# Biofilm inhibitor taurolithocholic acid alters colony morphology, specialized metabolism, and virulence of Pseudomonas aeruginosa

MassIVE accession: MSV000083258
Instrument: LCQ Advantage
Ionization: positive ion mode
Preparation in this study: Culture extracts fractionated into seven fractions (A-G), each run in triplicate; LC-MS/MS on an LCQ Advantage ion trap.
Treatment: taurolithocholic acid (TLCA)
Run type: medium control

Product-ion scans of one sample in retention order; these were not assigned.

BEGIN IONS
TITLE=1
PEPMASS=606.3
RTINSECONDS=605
269.2 64
337.3 130
418.0 140
426.2 340
433.7 172
453.3 96
465.6 74
479.5 215
488.7 77
490.9 139
493.8 396
503.5 145
518.0 118
524.9 156
531.6 255
532.4 117
546.3 64
549.6 999
575.9 169
577.3 215
579.5 132
588.3 130
END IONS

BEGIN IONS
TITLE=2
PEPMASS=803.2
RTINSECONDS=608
413.2 273
425.9 97
473.0 150
475.8 217
488.5 111
503.6 98
528.1 105
542.9 95
546.7 108
560.2 255
582.1 122
582.9 86
649.1 127
713.7 154
724.2 309
739.0 256
747.1 149
759.0 570
775.4 310
785.0 72
794.0 135
803.0 999
END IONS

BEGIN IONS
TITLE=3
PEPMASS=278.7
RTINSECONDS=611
112.7 89
115.8 121
122.6 136
146.8 59
148.8 635
163.0 50
166.6 999
194.2 45
204.5 56
206.8 48
214.3 113
218.2 73
223.0 54
246.1 130
249.0 102
249.6 40
250.7 79
260.2 503
261.2 90
263.1 64
269.5 151
278.9 986
END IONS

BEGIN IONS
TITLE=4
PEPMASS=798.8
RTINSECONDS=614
291.7 514
410.7 234
413.7 495
414.7 123
481.0 140
505.6 198
517.0 225
565.0 403
573.9 357
575.8 199
584.9 383
589.7 999
616.6 656
651.1 359
655.7 545
709.0 260
716.6 219
737.7 792
739.1 240
760.1 261
769.1 217
798.9 779
END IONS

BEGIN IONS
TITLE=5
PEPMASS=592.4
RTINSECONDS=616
332.9 441
367.4 323
393.6 781
403.8 639
450.7 148
458.6 558
465.6 658
517.0 211
533.6 999
535.2 244
END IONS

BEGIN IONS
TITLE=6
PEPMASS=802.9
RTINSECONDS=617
354.7 245
411.0 566
419.4 458
498.7 881
519.7 991
623.6 305
642.2 264
684.9 131
686.8 123
748.5 338
758.1 222
759.2 465
766.0 999
785.0 643
800.5 157
803.1 691
END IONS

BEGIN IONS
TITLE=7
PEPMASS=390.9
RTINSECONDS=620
112.6 45
148.2 24
148.9 999
166.6 390
259.7 56
260.5 175
278.6 893
END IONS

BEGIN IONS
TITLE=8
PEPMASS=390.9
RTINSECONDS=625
112.5 49
148.9 999
165.9 35
166.7 522
259.2 48
259.8 30
260.5 203
278.6 865
END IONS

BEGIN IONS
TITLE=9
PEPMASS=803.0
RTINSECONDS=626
331.1 312
466.9 868
475.1 357
542.7 140
565.1 251
575.6 215
592.9 476
613.7 122
640.9 999
642.0 563
653.9 188
687.9 728
712.9 832
751.3 377
754.0 696
771.1 309
773.2 316
774.7 64
784.0 499
803.3 804
END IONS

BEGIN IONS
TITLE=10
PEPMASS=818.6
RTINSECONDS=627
375.9 146
389.2 433
576.1 307
596.8 461
637.2 291
654.8 159
672.2 83
684.2 142
690.7 344
743.1 172
745.8 377
757.5 307
766.6 462
771.6 231
773.5 654
774.4 999
801.6 382
808.7 52
END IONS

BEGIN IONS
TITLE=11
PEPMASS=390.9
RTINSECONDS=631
112.5 30
148.9 999
166.6 615
258.5 22
260.4 197
278.6 772
END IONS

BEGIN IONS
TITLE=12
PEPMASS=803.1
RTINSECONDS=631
412.8 148
418.5 124
476.9 307
480.3 858
505.6 103
512.4 485
517.5 199
524.9 397
564.1 132
625.7 424
639.7 308
669.0 507
684.3 162
686.9 413
705.2 999
724.6 882
737.7 198
739.9 57
745.5 303
783.2 408
803.1 336
END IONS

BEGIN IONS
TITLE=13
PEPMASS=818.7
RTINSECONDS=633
432.6 160
447.6 281
530.3 490
563.0 100
588.0 76
647.1 213
657.3 593
674.8 246
703.1 189
707.1 190
718.1 47
741.0 90
755.7 178
769.0 827
772.1 459
800.2 49
809.1 114
818.3 999
END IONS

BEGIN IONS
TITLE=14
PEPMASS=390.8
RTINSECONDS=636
112.5 45
148.9 999
166.6 542
180.6 23
260.4 207
278.6 871
END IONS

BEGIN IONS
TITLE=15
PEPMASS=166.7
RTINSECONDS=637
73.5 46
84.1 17
85.9 36
97.9 23
104.9 19
106.8 42
119.9 362
120.8 252
122.9 69
123.8 49
125.1 21
138.8 134
147.7 54
148.8 712
150.0 64
163.0 24
166.8 999
END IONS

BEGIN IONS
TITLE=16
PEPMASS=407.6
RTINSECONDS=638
164.1 277
165.1 246
166.9 492
170.9 306
233.7 251
239.8 243
242.7 255
264.5 774
276.5 331
278.6 494
290.9 273
292.7 557
294.7 572
300.3 467
306.7 635
308.7 227
329.5 283
346.7 425
360.7 999
378.9 306
388.4 414
391.2 389
END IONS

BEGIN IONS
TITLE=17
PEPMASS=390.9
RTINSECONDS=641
112.5 31
148.9 999
162.7 26
166.6 550
260.3 230
277.6 22
278.6 795
358.5 23
END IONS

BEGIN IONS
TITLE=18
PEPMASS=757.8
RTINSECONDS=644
266.7 97
282.5 143
297.3 115
298.5 999
342.2 70
356.1 68
358.5 286
360.1 59
414.6 63
428.9 225
488.6 79
502.7 190
539.6 48
609.2 79
611.9 43
636.8 63
643.1 71
709.2 47
710.7 45
734.6 88
739.4 56
757.8 48
END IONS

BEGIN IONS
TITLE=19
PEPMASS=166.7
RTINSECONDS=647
109.0 59
119.8 662
120.9 235
124.8 47
138.8 46
148.8 731
149.7 54
165.0 59
166.9 999
END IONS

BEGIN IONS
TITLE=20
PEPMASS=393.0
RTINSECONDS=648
112.5 47
113.7 39
148.8 887
149.9 370
150.9 76
163.1 22
166.6 279
167.6 165
168.7 34
181.6 32
258.4 50
259.4 61
260.4 256
261.3 315
262.5 63
278.7 424
279.7 999
280.7 149
END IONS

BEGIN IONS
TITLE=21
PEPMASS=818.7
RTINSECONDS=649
269.7 292
459.4 578
474.4 350
486.5 405
547.6 417
596.0 272
641.6 174
659.2 313
675.5 259
696.2 202
699.8 689
702.3 377
739.1 220
786.8 822
797.3 626
801.0 151
809.3 999
813.6 538
END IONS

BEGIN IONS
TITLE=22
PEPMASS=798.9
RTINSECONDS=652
309.9 412
310.6 373
444.5 267
516.7 374
571.5 999
574.8 680
575.8 379
589.0 420
590.6 778
595.8 367
607.8 611
610.0 623
636.3 554
652.9 186
682.9 169
711.2 296
738.9 456
762.3 961
766.6 177
774.8 962
780.1 215
799.0 567
END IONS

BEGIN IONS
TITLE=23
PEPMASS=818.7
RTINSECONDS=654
427.2 238
427.8 484
432.0 108
435.9 85
454.7 999
501.9 234
533.7 263
540.1 172
618.0 246
652.1 561
675.5 101
679.2 178
695.0 292
699.8 123
700.9 110
705.9 339
736.7 351
739.6 764
758.9 84
775.1 178
800.6 463
809.9 98
END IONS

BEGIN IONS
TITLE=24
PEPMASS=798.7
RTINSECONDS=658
237.1 390
428.0 175
484.7 548
573.0 500
589.8 999
608.0 227
631.0 644
632.7 240
645.3 264
670.2 799
672.2 112
683.2 197
685.3 79
723.9 166
729.2 79
734.7 370
737.5 435
744.4 167
759.8 722
780.7 369
797.1 122
798.9 198
END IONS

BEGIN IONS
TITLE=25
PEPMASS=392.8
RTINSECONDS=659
113.0 44
148.9 889
149.9 404
166.7 328
167.6 171
168.4 25
180.6 40
259.1 40
260.2 148
261.3 404
278.8 629
279.7 999
280.7 27
END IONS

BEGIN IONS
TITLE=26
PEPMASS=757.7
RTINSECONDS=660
264.9 27
266.9 89
268.8 45
279.2 42
281.9 48
295.6 24
298.4 999
312.6 59
344.5 44
358.4 123
375.9 64
415.0 29
428.8 515
502.7 100
572.6 31
645.7 24
657.5 91
696.5 31
700.3 77
739.3 95
740.8 85
748.5 29
END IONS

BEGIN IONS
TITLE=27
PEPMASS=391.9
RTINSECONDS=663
112.6 41
148.9 686
166.7 353
259.3 44
260.4 439
278.6 999
END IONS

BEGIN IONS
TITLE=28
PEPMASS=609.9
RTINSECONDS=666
238.5 85
268.9 34
284.7 180
298.6 159
354.8 999
370.7 77
372.4 56
385.6 23
386.5 80
414.8 33
576.7 42
609.7 51
END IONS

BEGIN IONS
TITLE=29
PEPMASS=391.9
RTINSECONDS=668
112.5 85
148.9 939
165.9 26
166.7 451
258.8 25
259.5 60
260.4 548
277.7 56
278.6 999
END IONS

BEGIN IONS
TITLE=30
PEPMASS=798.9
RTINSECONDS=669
325.7 266
470.1 145
500.9 80
514.1 119
515.8 219
542.0 56
552.3 189
589.2 359
590.0 279
590.8 605
592.7 152
618.1 321
670.3 93
671.6 138
679.8 135
681.2 341
685.7 999
704.8 518
723.5 75
738.0 245
765.5 225
END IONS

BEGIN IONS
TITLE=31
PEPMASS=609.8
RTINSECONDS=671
238.6 82
268.9 35
284.7 154
298.6 154
354.8 999
370.8 61
372.4 78
386.5 110
414.8 30
576.6 52
END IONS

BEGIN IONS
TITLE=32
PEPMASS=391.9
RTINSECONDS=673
112.4 56
148.9 822
162.9 21
166.6 424
259.1 25
260.3 498
278.6 999
279.7 25
END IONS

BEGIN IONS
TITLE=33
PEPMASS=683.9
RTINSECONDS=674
238.5 22
284.7 51
298.6 34
342.4 36
354.8 113
358.4 534
372.5 23
428.7 999
444.6 32
460.6 29
683.6 22
END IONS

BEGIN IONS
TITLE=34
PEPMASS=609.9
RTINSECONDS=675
238.4 61
268.8 33
282.6 22
284.6 165
298.6 135
354.8 999
370.7 64
372.4 73
386.4 133
414.7 33
576.7 47
609.9 33
END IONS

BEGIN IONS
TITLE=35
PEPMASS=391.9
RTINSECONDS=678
112.6 42
148.9 864
166.7 340
259.6 51
260.4 470
278.6 999
END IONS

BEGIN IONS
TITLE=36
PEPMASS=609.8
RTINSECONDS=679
238.5 83
268.9 39
284.6 192
298.5 167
354.8 999
370.7 75
372.3 89
385.8 24
386.4 96
414.7 27
576.7 45
592.6 22
610.0 28
END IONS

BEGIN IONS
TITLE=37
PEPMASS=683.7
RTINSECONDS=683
238.5 23
284.6 26
354.8 144
357.7 45
358.4 599
372.6 35
428.7 999
444.7 20
446.5 25
459.9 23
460.5 38
END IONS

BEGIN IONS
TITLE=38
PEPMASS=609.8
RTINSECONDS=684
238.5 60
268.9 38
284.6 189
298.6 180
354.8 999
370.7 81
372.0 36
372.6 39
386.5 113
576.7 29
END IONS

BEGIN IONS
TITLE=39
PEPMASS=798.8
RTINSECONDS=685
439.1 193
516.9 386
589.9 788
598.9 115
608.1 303
612.4 605
653.7 472
654.8 696
666.6 200
685.7 397
689.7 728
691.9 423
696.1 999
713.3 812
722.0 515
735.8 103
737.9 209
738.8 343
755.3 375
766.4 101
796.8 239
END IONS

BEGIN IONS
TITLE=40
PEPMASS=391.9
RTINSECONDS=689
112.5 73
148.8 846
166.6 453
180.7 28
259.3 42
260.4 456
277.7 26
278.6 999
END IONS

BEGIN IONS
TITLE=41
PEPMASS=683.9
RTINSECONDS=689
268.9 22
284.7 34
298.6 26
354.8 141
357.8 38
358.5 520
372.5 47
428.7 999
444.6 25
446.3 30
460.0 25
END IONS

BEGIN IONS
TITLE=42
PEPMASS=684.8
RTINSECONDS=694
284.6 23
294.8 20
354.8 122
355.8 21
357.8 62
358.5 163
359.5 52
372.0 20
428.7 999
429.8 178
444.7 45
460.3 29
650.5 22
666.6 33
683.0 23
END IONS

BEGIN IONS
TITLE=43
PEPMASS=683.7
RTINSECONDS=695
284.6 31
298.6 35
342.4 34
354.8 102
357.4 28
358.4 539
372.5 41
428.8 999
444.8 24
460.4 25
END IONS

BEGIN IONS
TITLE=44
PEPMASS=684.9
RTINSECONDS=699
238.5 44
284.8 25
298.4 49
354.8 144
355.7 27
357.9 40
358.5 241
359.5 91
372.5 42
386.3 32
387.3 22
428.8 999
429.8 305
444.7 39
460.5 34
666.5 25
END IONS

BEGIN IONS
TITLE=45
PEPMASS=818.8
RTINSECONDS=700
350.4 660
428.6 197
475.0 137
562.6 133
590.3 564
606.3 384
690.4 441
705.9 276
727.3 615
761.1 291
786.2 929
803.7 304
809.8 440
819.0 999
END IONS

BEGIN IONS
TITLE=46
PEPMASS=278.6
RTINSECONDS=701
123.0 97
124.7 60
140.7 23
148.1 122
148.9 436
166.6 999
167.7 31
203.5 61
204.6 56
219.9 53
222.8 29
232.8 37
233.7 66
238.6 60
248.4 37
250.9 67
260.6 222
261.5 27
277.1 111
278.9 769
END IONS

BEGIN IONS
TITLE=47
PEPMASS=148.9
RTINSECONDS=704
85.9 134
99.6 13
100.6 54
104.7 18
106.9 20
120.1 10
121.6 25
122.8 6
129.8 28
130.8 52
134.2 25
135.0 13
148.9 999
END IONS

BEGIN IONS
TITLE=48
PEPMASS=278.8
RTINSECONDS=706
123.8 65
134.3 35
136.1 63
146.8 63
148.1 30
148.8 447
152.3 23
166.6 999
167.7 20
173.2 32
180.4 73
196.9 30
198.8 30
204.3 273
208.7 53
232.5 89
233.8 75
235.6 55
243.8 66
248.7 50
260.7 325
279.0 809
END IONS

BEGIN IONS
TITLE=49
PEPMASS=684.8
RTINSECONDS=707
298.4 26
354.8 128
355.7 23
358.0 44
358.6 215
359.6 67
428.8 999
429.8 185
444.7 40
446.3 45
460.3 59
666.4 27
END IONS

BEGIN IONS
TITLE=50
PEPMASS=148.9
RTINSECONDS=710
85.8 123
92.6 12
100.5 75
104.7 10
106.8 16
115.8 7
116.6 14
120.7 25
122.2 40
130.8 29
131.6 11
134.9 31
148.9 999
END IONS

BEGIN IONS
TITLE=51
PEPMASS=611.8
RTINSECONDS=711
238.2 68
239.3 44
284.9 48
285.6 68
298.5 100
299.6 47
354.8 871
355.8 999
356.8 291
369.7 42
370.8 28
371.8 84
373.3 105
386.2 58
387.5 67
469.1 40
557.8 41
577.8 102
578.9 26
593.7 160
610.2 162
611.8 44
END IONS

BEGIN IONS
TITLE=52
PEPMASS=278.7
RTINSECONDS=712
120.8 34
122.4 39
142.7 34
148.8 261
166.6 999
204.6 29
205.7 30
219.0 71
232.7 34
249.8 42
250.5 48
255.2 31
259.3 81
260.0 108
261.0 127
261.8 124
278.9 908
END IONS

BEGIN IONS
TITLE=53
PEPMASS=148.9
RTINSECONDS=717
85.8 206
100.0 15
100.7 109
109.0 12
119.8 12
121.9 53
129.7 29
130.6 26
132.9 18
135.0 29
147.2 35
148.9 999
END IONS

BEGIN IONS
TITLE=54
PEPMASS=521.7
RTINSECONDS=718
221.8 47
239.1 41
279.8 30
287.5 42
297.7 103
333.7 56
344.8 36
351.3 208
365.6 78
368.5 36
381.7 28
394.1 47
395.5 559
408.7 170
409.7 999
465.7 44
485.7 36
491.0 54
502.7 36
504.6 101
513.7 39
521.8 98
END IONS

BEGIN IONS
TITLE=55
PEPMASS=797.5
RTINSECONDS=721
485.4 132
521.0 128
597.6 171
622.7 62
633.0 188
649.7 514
670.0 176
682.1 149
721.3 72
779.1 350
782.1 101
796.0 281
797.3 999
END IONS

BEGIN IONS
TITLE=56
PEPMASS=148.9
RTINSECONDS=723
85.8 211
99.8 25
100.7 84
101.4 15
119.8 7
120.7 11
121.9 69
130.4 21
133.0 17
134.9 24
148.9 999
END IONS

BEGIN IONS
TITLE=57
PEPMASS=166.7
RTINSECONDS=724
106.6 34
119.8 352
121.0 70
123.1 32
137.9 33
138.9 132
148.0 28
148.8 667
149.9 19
166.9 999
END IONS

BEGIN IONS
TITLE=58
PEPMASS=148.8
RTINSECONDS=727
72.6 15
85.8 69
100.5 18
106.9 22
116.1 11
120.8 42
121.9 24
130.7 28
134.8 8
148.9 999
END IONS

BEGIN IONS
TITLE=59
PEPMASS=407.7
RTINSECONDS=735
148.9 619
164.0 460
166.5 462
167.8 356
197.7 189
226.9 343
254.0 237
260.0 251
276.7 310
278.4 999
296.9 210
350.0 427
367.5 384
373.1 411
374.4 397
378.3 247
379.2 549
388.6 291
389.5 194
392.4 280
393.4 274
406.0 230
END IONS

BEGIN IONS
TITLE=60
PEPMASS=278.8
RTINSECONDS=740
119.7 47
148.8 243
162.7 39
166.6 999
176.6 22
204.4 25
219.0 88
232.7 109
234.1 41
236.7 23
250.6 46
260.7 62
276.9 23
278.9 556
END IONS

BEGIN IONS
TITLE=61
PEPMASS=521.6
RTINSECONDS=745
221.6 70
222.6 46
239.5 104
279.4 43
285.6 38
297.6 115
302.4 61
319.5 53
343.6 47
351.2 153
363.9 38
365.4 78
379.1 38
394.6 100
395.4 362
408.4 116
409.6 999
443.1 40
488.7 36
503.7 66
504.8 127
507.6 38
END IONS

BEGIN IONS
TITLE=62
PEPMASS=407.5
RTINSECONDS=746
127.5 76
145.0 78
148.8 280
165.2 134
166.7 128
216.1 84
260.2 215
278.5 536
279.2 112
294.6 81
300.7 126
327.7 127
338.9 146
347.1 82
371.9 115
374.5 173
375.7 93
388.8 332
389.6 159
392.0 108
393.4 68
407.1 999
END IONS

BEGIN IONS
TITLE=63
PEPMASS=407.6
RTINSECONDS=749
134.6 193
138.8 333
148.8 185
164.8 331
166.6 424
185.9 208
259.1 389
271.8 283
276.6 398
278.7 555
280.6 180
292.7 648
323.7 272
332.5 345
344.3 195
346.9 341
348.1 175
362.4 343
376.6 363
388.9 999
391.1 433
392.3 379
END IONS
